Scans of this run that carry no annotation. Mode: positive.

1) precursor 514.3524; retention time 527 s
89.064:36 133.091:51 309.290:999 310.294:241 511.324:130 511.822:109 512.327:39

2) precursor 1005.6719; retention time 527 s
133.091:13 309.290:105 310.294:72 311.297:15 984.688:6 1001.720:19 1002.723:14 1005.671:999

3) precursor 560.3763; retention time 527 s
89.064:17 95.091:13 133.092:20 135.121:12 144.083:15 283.274:16 309.291:395 310.295:98 393.229:14 557.367:19 557.869:15 558.360:51 558.863:31 560.376:999

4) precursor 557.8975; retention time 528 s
89.063:32 133.092:76 177.118:35 309.291:999 310.295:235 311.296:38

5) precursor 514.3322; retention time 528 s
89.064:35 133.092:82 309.291:999 310.294:204 514.333:160

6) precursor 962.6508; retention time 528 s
309.291:52 310.294:39 311.299:14 962.650:999

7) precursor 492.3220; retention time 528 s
89.064:75 133.091:61 135.123:33 309.291:999 310.294:230 311.297:33 489.310:65 489.814:66 492.318:361

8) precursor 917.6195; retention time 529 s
309.291:66 310.295:56 311.300:11 913.663:6 914.667:6 917.619:999

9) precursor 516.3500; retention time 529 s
89.064:18 121.105:21 133.090:25 309.291:568 310.295:128 393.227:18 513.340:42 513.841:29 514.337:30 516.348:999

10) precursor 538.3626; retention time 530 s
89.064:29 121.107:27 133.091:57 309.292:770 310.294:161 535.353:30 536.346:380 536.847:260 538.362:999

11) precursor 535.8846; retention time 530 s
89.063:46 121.106:34 133.091:73 135.121:33 309.292:999 310.296:219 311.297:33

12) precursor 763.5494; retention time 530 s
146.988:60 184.081:884 185.083:68 283.276:32 284.279:39 309.291:309 310.294:85 705.514:107 706.518:36 759.521:32 760.523:123 760.609:30 761.523:36 763.551:999

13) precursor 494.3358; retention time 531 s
89.063:21 95.091:19 121.106:22 133.092:37 135.124:25 174.081:21 177.119:18 265.265:19 309.292:497 310.296:133 491.325:62 491.830:66 492.326:34 494.335:999

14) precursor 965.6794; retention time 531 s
89.064:6 133.091:17 177.120:9 309.292:107 310.295:84 311.298:15 961.651:25 961.727:22 962.656:26 962.729:18 963.657:11 963.730:7 965.680:999

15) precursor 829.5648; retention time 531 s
184.081:9 227.210:7 309.292:33 310.295:28 311.299:7 829.564:999

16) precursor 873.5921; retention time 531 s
89.064:21 133.091:60 177.118:25 199.178:16 227.211:42 309.292:452 310.295:128 311.300:23 353.319:19 873.591:999

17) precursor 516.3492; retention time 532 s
89.066:82 133.089:44 184.082:78 309.293:752 310.295:169 513.360:81 514.332:999 514.835:387 516.347:337

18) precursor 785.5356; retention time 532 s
184.081:285 185.085:19 309.292:21 310.295:21 785.536:999

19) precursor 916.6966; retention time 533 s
89.064:42 133.092:122 177.119:62 309.292:999 310.295:218 353.320:34 899.669:34 916.696:165

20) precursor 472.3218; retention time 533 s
95.091:73 161.069:80 174.081:240 196.094:148 205.098:100 218.105:75 284.154:74 309.292:959 310.295:228 469.313:489 469.815:271 470.307:91 470.808:86 472.323:999

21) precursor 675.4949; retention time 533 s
133.092:28 227.211:30 283.277:47 309.292:859 310.295:202 311.306:43 671.462:27 672.464:305 673.471:119 675.494:999

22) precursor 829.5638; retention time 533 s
89.064:31 133.092:112 177.119:50 184.081:42 227.211:30 309.292:999 310.295:183 311.299:30 811.615:42 829.564:205

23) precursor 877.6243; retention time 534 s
133.092:12 199.178:6 227.210:7 309.292:76 310.296:65 311.299:14 873.594:27 873.668:7 874.596:41 875.598:15 877.625:999

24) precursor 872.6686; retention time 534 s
89.064:37 133.092:110 177.120:51 309.292:999 310.296:224 353.320:36 855.641:32 872.669:125

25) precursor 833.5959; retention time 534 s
133.092:7 309.292:53 310.295:51 311.299:12 829.568:8 830.569:15 830.645:6 831.571:6 833.596:999

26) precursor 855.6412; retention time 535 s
89.065:41 133.092:95 177.119:42 184.081:48 199.178:110 227.210:171 297.292:30 309.292:999 310.296:291 311.298:32 852.581:41

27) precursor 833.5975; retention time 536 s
133.091:10 199.179:7 227.211:11 309.293:62 310.296:60 311.299:13 653.583:6 829.567:35 830.570:67 831.572:24 833.597:999

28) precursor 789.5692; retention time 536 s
184.081:32 309.292:42 310.296:46 311.300:13 785.540:7 786.542:17 787.544:7 789.569:999

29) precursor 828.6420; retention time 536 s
133.092:92 177.121:51 184.082:39 227.210:43 309.293:999 310.296:237 828.640:82

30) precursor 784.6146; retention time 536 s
133.092:80 177.120:38 184.081:212 309.293:999 310.296:218 767.586:33 784.615:95

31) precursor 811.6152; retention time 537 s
89.064:46 133.091:92 177.121:46 184.081:649 185.085:40 199.178:114 227.211:226 297.295:36 309.293:999 310.296:375 311.301:55 627.561:79 628.566:38 808.545:69

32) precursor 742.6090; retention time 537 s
184.082:999 185.085:62 309.293:392 310.297:87 742.609:97

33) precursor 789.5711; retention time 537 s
133.092:10 184.081:193 185.085:20 186.086:6 199.178:12 227.211:18 309.294:45 310.296:43 311.300:15 603.559:11 785.538:58 786.543:150 787.548:50 789.571:999

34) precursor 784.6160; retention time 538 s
133.092:57 184.082:999 185.085:60 227.210:35 309.293:652 310.297:190 784.620:132

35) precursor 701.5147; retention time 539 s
184.082:136 309.294:18 310.297:23 311.299:12 339.305:12 698.489:10 701.515:999

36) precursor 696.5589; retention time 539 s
133.092:58 309.293:999 310.297:218

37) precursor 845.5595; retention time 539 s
89.065:25 133.092:40 171.146:127 177.120:22 184.082:44 199.179:346 200.182:46 227.212:375 228.215:59 255.243:141 256.247:28 843.058:26 843.558:21 845.555:999

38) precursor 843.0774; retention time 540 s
89.065:77 133.093:160 171.146:366 177.120:73 183.184:37 184.082:161 199.178:859 200.182:138 227.211:999 228.214:161 255.243:457 256.247:91 375.220:40 654.586:58

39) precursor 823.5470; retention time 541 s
133.092:52 171.146:127 177.121:23 184.083:43 199.179:336 200.182:46 227.212:355 228.215:63 255.244:137 256.247:26 309.294:53 821.043:26 821.596:25 823.542:999

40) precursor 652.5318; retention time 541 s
133.093:41 309.293:999 310.297:224

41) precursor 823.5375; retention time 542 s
133.092:41 171.144:159 172.148:20 184.081:35 199.177:208 200.181:34 227.209:225 228.213:31 255.242:212 256.245:37 309.290:38 820.528:19 821.034:22 823.535:999

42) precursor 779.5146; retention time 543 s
133.091:52 171.145:98 177.120:24 184.081:278 199.177:370 200.181:50 227.209:405 228.213:61 255.242:126 309.292:37 387.305:101 388.309:26 777.563:23 779.507:999

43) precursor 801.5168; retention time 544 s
133.090:34 171.143:177 172.147:24 184.079:23 199.175:156 200.179:26 227.207:179 228.210:30 255.239:185 256.242:40 481.277:16 799.019:16 799.534:23 801.513:999

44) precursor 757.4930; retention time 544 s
133.089:45 171.143:121 184.079:705 185.082:32 199.175:299 200.179:48 227.207:340 228.210:56 255.239:125 256.241:22 757.486:999

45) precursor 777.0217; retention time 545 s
133.091:160 171.143:579 177.119:83 184.079:882 185.082:90 199.175:880 200.179:138 227.207:999 228.211:165 255.239:769 256.243:139 387.301:394 388.304:89 392.306:73

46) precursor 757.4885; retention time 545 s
133.090:41 171.142:130 184.079:648 185.081:39 199.175:251 200.179:30 227.207:269 228.211:46 255.239:158 256.243:35 757.485:999

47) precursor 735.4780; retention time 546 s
133.090:31 171.143:81 184.079:999 185.082:146 199.175:198 227.207:245 228.211:34 255.239:95 735.472:640

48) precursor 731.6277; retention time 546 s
184.079:999 185.081:60 199.175:76 227.207:87 255.240:35

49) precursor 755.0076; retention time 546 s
133.090:92 171.143:334 177.117:41 184.079:999 185.083:44 199.175:432 200.179:77 227.207:514 228.210:88 255.239:402 256.242:74 361.284:155 362.288:41 694.534:44

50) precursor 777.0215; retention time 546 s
133.089:84 171.143:429 184.078:999 185.082:90 199.175:330 227.207:427 228.211:70 255.239:507 256.243:100 387.301:353 388.303:93 392.305:75 520.355:50 773.616:62

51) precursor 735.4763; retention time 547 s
133.090:32 171.143:100 184.079:999 185.082:119 199.175:154 227.207:165 255.240:116 735.472:664

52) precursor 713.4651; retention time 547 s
89.064:22 133.090:43 155.149:26 171.143:104 183.180:22 184.079:87 199.175:309 200.178:40 227.207:362 228.211:61 255.239:166 256.242:30 710.452:21 713.458:999

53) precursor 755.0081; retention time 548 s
133.089:51 171.143:269 184.079:999 185.082:51 199.175:250 227.207:302 228.209:50 255.239:358 256.242:59 361.285:186 362.287:34 392.302:32 570.541:33 694.536:43

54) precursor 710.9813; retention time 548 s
89.063:52 133.090:170 155.147:88 171.143:452 172.145:53 177.117:53 183.180:53 184.080:57 199.175:917 200.178:125 227.207:999 228.211:161 255.239:552 256.244:70

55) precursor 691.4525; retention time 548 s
89.063:32 133.090:73 171.143:127 183.178:23 184.079:52 199.175:398 200.179:60 227.207:440 228.210:72 255.239:152 309.288:33 311.302:23 688.434:32 691.445:999

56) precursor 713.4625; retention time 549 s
89.064:17 133.089:32 171.143:149 172.144:15 184.079:82 199.175:202 200.179:29 227.207:216 228.212:34 255.239:186 256.245:27 710.451:15 710.950:14 713.460:999

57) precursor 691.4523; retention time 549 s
89.063:25 133.090:52 171.143:158 184.079:58 199.175:296 200.178:47 227.207:351 228.211:47 255.239:145 256.244:31 309.289:19 689.446:27 689.506:26 691.446:999

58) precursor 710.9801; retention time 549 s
89.063:66 95.088:54 133.090:155 155.147:61 171.144:672 172.146:57 184.080:68 199.175:690 200.178:95 227.207:999 228.210:152 255.239:793 256.244:160 437.250:65

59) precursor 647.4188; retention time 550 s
89.063:25 133.089:69 155.074:18 171.142:66 177.119:19 199.176:172 200.178:26 227.207:254 228.211:28 255.239:61 309.288:29 311.305:281 312.308:50 647.418:999

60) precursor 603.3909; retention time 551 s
311.304:278 312.308:67 603.390:999

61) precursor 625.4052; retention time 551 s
311.304:145 312.306:31 478.003:40 540.022:119 558.035:40 622.047:999 623.050:261 625.404:366

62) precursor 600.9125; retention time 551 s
89.062:40 133.090:49 227.207:43 311.304:999 312.307:220

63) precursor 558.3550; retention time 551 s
133.090:48 171.143:80 227.207:70 311.304:999 312.308:210 313.312:36 558.354:114

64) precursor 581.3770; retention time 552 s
89.063:11 133.090:10 311.304:297 312.308:66 391.205:10 435.232:9 581.376:999

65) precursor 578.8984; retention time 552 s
89.063:32 133.089:37 311.304:999 312.308:209

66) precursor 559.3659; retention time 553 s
133.089:12 171.142:17 227.207:16 311.304:312 312.308:80 559.363:999

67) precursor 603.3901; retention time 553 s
89.065:42 133.091:106 166.100:35 199.170:62 227.209:205 309.290:126 311.303:999 312.308:202 313.307:31 377.226:35 601.445:83 603.390:588

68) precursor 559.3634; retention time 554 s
227.206:13 311.304:301 312.307:71 313.310:10 391.205:11 559.363:999

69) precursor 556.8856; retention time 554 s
89.064:35 227.207:34 311.304:999 312.308:223 313.309:32

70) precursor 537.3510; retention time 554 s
99.048:11 171.144:18 227.207:15 311.304:326 312.308:78 537.349:999

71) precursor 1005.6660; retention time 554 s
133.090:74 155.075:29 171.143:94 172.147:28 177.117:40 227.207:190 228.211:58 311.304:774 312.307:191 985.698:40 1001.714:28 1002.724:175 1003.727:109 1005.665:999

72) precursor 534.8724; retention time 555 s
89.063:32 133.090:31 171.143:65 227.206:91 311.304:999 312.307:255 347.179:32

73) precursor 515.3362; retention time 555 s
133.090:13 227.207:14 311.305:411 312.309:104 512.330:17 515.336:999

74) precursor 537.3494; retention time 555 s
133.092:16 171.143:47 227.207:44 311.304:482 312.307:130 537.350:999

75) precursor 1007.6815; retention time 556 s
89.064:7 133.090:13 171.143:18 199.173:8 227.208:78 228.212:14 311.304:92 312.308:67 313.311:13 1003.727:17 1004.735:21 1005.668:18 1005.738:10 1007.682:999

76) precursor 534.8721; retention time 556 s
133.090:41 171.145:76 227.207:52 228.214:41 309.290:34 311.305:999 312.308:189

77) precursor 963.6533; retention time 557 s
133.090:11 177.118:6 227.208:55 228.212:8 311.304:70 312.308:54 313.311:12 959.703:10 960.704:9 961.638:135 963.654:999

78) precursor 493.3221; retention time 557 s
95.090:22 133.091:24 171.143:66 184.078:18 227.207:58 242.291:26 270.324:40 311.304:403 312.310:112 490.309:66 490.812:25 493.321:999

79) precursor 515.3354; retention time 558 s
133.091:46 171.142:100 177.117:35 184.082:40 311.304:999 312.309:237 515.335:162

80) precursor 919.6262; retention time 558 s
227.208:33 311.305:46 312.308:39 917.611:485 919.626:999

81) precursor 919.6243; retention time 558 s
227.208:68 311.304:59 312.307:48 917.610:454 919.625:999

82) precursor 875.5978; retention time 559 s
133.090:5 227.207:20 311.303:40 312.307:35 313.310:8 873.583:129 875.598:999

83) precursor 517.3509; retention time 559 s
89.064:27 144.080:27 184.082:50 311.305:412 312.310:95 377.236:17 514.342:26 515.333:52 515.831:18 517.353:999

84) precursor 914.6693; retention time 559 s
133.089:103 155.076:42 171.143:285 177.116:41 199.176:42 227.208:753 228.210:82 311.304:999 312.308:210 653.572:70 897.643:45 912.658:46 914.668:95

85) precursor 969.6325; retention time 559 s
133.090:52 227.208:678 228.211:104 965.669:164 966.673:161 967.148:46 967.683:999 969.629:649

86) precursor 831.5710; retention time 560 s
184.078:13 227.208:13 311.305:29 312.308:25 313.310:8 829.554:15 831.571:999

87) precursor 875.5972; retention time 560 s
227.208:94 311.305:34 873.582:999 875.596:643

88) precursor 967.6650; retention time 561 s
89.063:30 133.090:95 177.117:43 199.175:47 227.208:999 228.211:158 255.239:46 311.306:49 312.307:45 963.651:85 964.657:96 965.670:59

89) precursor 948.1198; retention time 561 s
89.063:32 133.090:77 177.118:38 199.176:34 227.208:950 228.211:158 255.239:46 311.305:45 945.132:45 945.633:59 946.133:33 948.115:999

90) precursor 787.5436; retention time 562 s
184.079:315 185.082:19 227.207:12 311.304:18 312.308:15 603.555:50 604.559:22 784.609:22 785.612:15 787.544:999

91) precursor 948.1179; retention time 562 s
133.090:68 199.175:38 227.208:864 228.211:144 255.239:42 945.134:42 945.634:66 946.137:33 948.116:999

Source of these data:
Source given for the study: food metagenome
Mass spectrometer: maXis
Material: pork product
Treatment: cooked
Method: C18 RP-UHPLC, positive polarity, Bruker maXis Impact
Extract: ethanol
Project: GFOP - Food - Plate5 meat
Keywords: Global FoodOmics, food, metabolome, meat, raw, microbiome
